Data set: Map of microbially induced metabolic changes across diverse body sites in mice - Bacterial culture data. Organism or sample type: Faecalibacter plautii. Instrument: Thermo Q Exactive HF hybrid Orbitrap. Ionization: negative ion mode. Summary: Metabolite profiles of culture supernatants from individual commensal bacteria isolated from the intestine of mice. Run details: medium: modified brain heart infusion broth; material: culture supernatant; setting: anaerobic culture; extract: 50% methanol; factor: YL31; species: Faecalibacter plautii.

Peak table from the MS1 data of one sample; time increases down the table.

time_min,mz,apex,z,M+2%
8.94,245.946,1.6e4,-,-
8.94,115.897,1.5e4,-,-
8.94,83.930,1.1e4,-,-
8.95,172.946,1.7e4,1,-
8.95,173.962,1.5e4,-,-
8.95,569.681,1.1e4,2,-
8.96,117.919,7.1e4,-,-
8.98,578.686,4.0e4,2,-
8.98,102.019,1.6e4,-,-
8.98,244.967,1.2e4,-,-
8.99,175.957,1.8e4,-,-
8.99,261.977,1.2e4,-,-
8.99,83.930,1.1e4,-,-
9.00,100.926,6.1e4,1,-
9.01,115.897,2.0e4,-,-
9.03,100.914,2.3e4,-,-
9.06,331.106,2.4e4,-,-
9.06,115.944,1.8e4,-,-
9.06,144.890,1.1e4,-,-
9.08,101.941,2.6e4,-,-
9.08,233.930,1.2e4,-,-
9.09,119.924,1.5e4,-,-
9.11,97.931,3.2e4,-,-
9.11,286.094,1.2e4,-,-
9.13,142.928,9.5e4,-,-
9.15,100.926,6.3e4,-,-
9.16,117.924,2.3e4,-,-
9.18,102.937,2.0e4,-,-
9.18,115.897,1.8e4,-,-
9.18,83.930,1.5e4,-,-
9.19,183.933,5.7e4,-,-
9.19,129.936,3.0e4,-,-
9.19,100.914,2.3e4,-,-
9.20,117.919,7.9e4,-,-
9.20,98.971,1.1e4,-,-
9.22,101.941,2.7e4,-,-
9.22,134.864,2.1e4,-,-
9.22,115.943,1.9e4,1,-
9.23,102.932,9.2e4,-,-
9.23,101.924,1.5e4,-,-
